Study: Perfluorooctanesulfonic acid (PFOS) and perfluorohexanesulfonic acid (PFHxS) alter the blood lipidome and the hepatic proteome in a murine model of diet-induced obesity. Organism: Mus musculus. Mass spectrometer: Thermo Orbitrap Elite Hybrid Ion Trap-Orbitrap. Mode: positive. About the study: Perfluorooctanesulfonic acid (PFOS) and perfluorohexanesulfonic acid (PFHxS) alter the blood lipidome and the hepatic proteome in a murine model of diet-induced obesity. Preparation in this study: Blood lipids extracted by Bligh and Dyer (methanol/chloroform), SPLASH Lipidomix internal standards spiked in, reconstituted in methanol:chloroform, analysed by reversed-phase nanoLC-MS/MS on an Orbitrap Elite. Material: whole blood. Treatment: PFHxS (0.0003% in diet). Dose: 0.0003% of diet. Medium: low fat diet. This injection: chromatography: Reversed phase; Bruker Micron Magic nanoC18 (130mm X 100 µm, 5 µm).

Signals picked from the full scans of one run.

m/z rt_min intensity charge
481.263 25.00 7.4e2 -
600.334 25.06 1.2e4 2
606.370 25.06 4.6e3 2
611.325 25.06 4.1e3 2
597.856 25.09 1.8e4 2
608.847 25.09 5.5e3 2
608.317 25.09 2.8e3 2
637.835 25.09 1.4e3 2
648.826 25.09 1.2e3 -
450.275 25.09 9.4e2 -
1045.600 25.09 8.1e2 -
544.117 25.09 7.4e2 -
545.286 25.09 6.4e2 -
433.889 25.11 6.3e2 -
646.348 25.15 9.6e2 2
640.312 25.15 9.1e2 2
629.322 25.18 1.9e3 2
392.288 25.18 7.4e2 -
520.990 25.18 7.3e2 -
649.328 25.18 6.5e2 -
619.869 25.32 2.0e4 2
622.347 25.32 1.1e4 2
630.860 25.32 6.1e3 2
628.383 25.32 4.7e3 2
633.338 25.32 3.9e3 2
630.330 25.32 2.3e3 2
452.870 25.32 2.0e3 -
406.218 25.32 7.5e2 -
436.879 25.32 7.5e2 -
500.799 25.32 6.2e2 -
492.787 25.32 6.2e2 -
384.236 25.35 1.9e3 1
362.254 25.35 1.0e3 -
741.195 25.39 2.3e3 -
651.335 25.42 1.9e3 2
472.288 25.42 8.0e2 2
645.865 25.44 9.2e2 -
671.341 25.44 8.6e2 -
659.848 25.47 1.6e3 2
668.361 25.47 1.3e3 2
662.326 25.47 9.4e2 -
480.801 25.47 8.3e2 -
652.873 25.51 4.3e3 2
776.040 25.51 1.5e3 -
641.883 25.53 1.6e4 2
644.360 25.53 8.4e3 2
650.396 25.53 3.9e3 2
655.351 25.53 2.5e3 2
361.139 25.53 8.2e2 -
652.343 25.57 1.6e3 2
670.839 25.57 9.1e2 -
392.287 25.59 9.1e2 -
685.845 25.64 9.3e2 -
514.299 25.64 6.5e2 -
690.374 25.67 8.1e2 -
394.083 25.67 6.4e2 -
681.861 25.69 1.4e3 -
447.346 25.69 6.3e2 -
648.849 25.69 6.2e2 -
677.867 25.73 1.2e3 2
578.321 25.73 7.2e2 -
673.348 25.76 1.9e3 2
494.301 25.76 1.5e3 -
570.340 25.76 1.2e3 -
502.814 25.76 9.8e2 -
449.121 25.76 8.8e2 -
655.122 25.76 6.4e2 -
663.896 25.79 1.3e4 2
666.373 25.79 6.6e3 2
674.887 25.79 3.3e3 2
672.409 25.79 2.6e3 2
692.852 25.79 8.5e2 -
437.257 25.79 8.4e2 3
413.057 25.79 6.3e2 -
674.354 25.84 1.5e3 2
677.365 25.84 1.4e3 1
682.362 25.84 1.1e3 2
684.339 25.84 8.8e2 2
589.312 25.84 8.2e2 -
454.867 25.87 1.1e3 -
481.154 25.91 6.9e2 -
442.933 25.91 6.1e2 -
464.936 25.94 7.3e2 -
706.854 25.98 7.7e2 -
395.062 25.98 7.0e2 -
457.943 25.98 6.6e2 -
695.361 26.02 1.6e3 -
598.358 26.02 6.1e2 -
677.395 26.04 1.5e4 2
688.386 26.04 3.7e3 2
356.073 26.04 1.7e3 -
451.933 26.04 1.6e3 3
703.875 26.04 1.1e3 2
685.909 26.07 7.6e3 2
694.422 26.07 2.5e3 2
696.900 26.07 2.1e3 2
699.377 26.07 1.4e3 -
516.314 26.07 1.2e3 2
712.387 26.07 8.2e2 2
457.608 26.07 8.2e2 -
715.367 26.07 7.9e2 -
459.260 26.07 7.8e2 -
428.891 26.09 2.9e3 -
695.863 26.09 1.2e3 -
687.413 26.09 8.3e2 -
653.375 26.12 6.2e2 -
481.262 26.16 8.7e2 -
716.435 26.21 8.6e2 2
717.876 26.24 1.1e3 -
359.064 26.24 6.2e2 -
699.408 26.26 9.1e3 2
707.922 26.26 4.6e3 2
466.608 26.26 2.1e3 3
472.284 26.26 9.4e2 3
725.887 26.26 7.5e2 -
618.830 26.26 7.5e2 -
481.154 26.26 7.3e2 -
710.400 26.28 2.1e3 2
523.132 26.28 1.6e3 1
718.913 26.28 1.5e3 2
736.878 26.28 7.2e2 -
456.236 26.31 1.6e3 -
538.327 26.31 1.5e3 2
717.374 26.31 1.3e3 -
389.112 26.31 7.7e2 -
357.188 26.31 6.1e2 -
546.841 26.34 1.0e3 -
567.832 26.34 7.8e2 -
452.870 26.37 1.4e3 -
670.174 26.37 9.0e2 -
726.389 26.42 6.2e2 -
721.422 26.44 4.3e3 2
738.448 26.44 9.3e2 2
732.413 26.47 1.2e3 2
486.959 26.47 7.8e2 -
729.935 26.49 2.9e3 2
413.077 26.49 1.5e3 -
481.284 26.49 1.2e3 3
740.926 26.49 9.2e2 2
739.387 26.49 8.5e2 2
432.090 26.54 1.4e3 -
487.294 26.54 9.4e2 -
560.340 26.56 1.1e3 -
568.853 26.56 1.1e3 -
369.122 26.56 8.9e2 -
709.825 26.56 6.2e2 -
453.344 26.56 6.1e2 -
523.114 26.61 1.3e3 -
751.948 26.61 1.2e3 2
743.434 26.64 2.0e3 2
501.635 26.64 6.6e2 -
495.959 26.67 1.0e3 3
1039.270 26.67 7.2e2 -
653.376 26.71 6.3e2 -
582.354 26.79 7.1e2 2
590.867 26.84 1.1e3 -
510.634 26.84 9.4e2 -
765.448 26.84 8.6e2 -
414.061 26.86 6.7e2 -
360.032 26.91 7.1e2 -
476.199 26.91 6.8e2 -
1014.018 26.96 1.4e3 2
676.013 26.96 8.2e2 3
454.867 26.98 1.3e3 -
450.873 26.98 8.6e2 -
1013.516 27.03 1.0e3 1
594.340 27.29 8.0e2 -
584.356 27.29 7.1e2 -
401.984 27.29 6.4e2 -
432.885 27.35 5.9e3 1
428.891 27.35 3.9e3 -
452.870 27.35 1.9e3 -
454.867 27.35 1.4e3 -
592.324 27.35 8.6e2 -
456.864 27.35 8.1e2 -
431.892 27.35 7.0e2 -
431.092 27.40 1.2e3 -
450.873 27.40 8.5e2 -
610.335 27.40 6.7e2 -
449.121 27.44 1.1e3 -
471.096 27.44 6.8e2 -
381.188 27.44 6.8e2 -
410.178 27.44 6.2e2 -
596.132 27.47 1.5e3 -
413.073 27.51 9.0e2 -
367.992 27.51 7.0e2 -
608.210 27.51 6.8e2 -
522.114 27.51 6.6e2 -
409.114 27.51 6.5e2 -
372.319 27.51 6.5e2 -
815.214 27.53 9.3e2 -
576.330 27.53 6.7e2 -
1112.292 27.53 6.3e2 -
464.151 27.53 6.0e2 -
1040.270 27.56 8.2e2 -
698.255 27.56 6.3e2 -
523.278 27.61 1.9e3 1
415.052 27.65 1.5e3 -
424.897 27.65 7.4e2 -
353.157 27.65 6.4e2 -
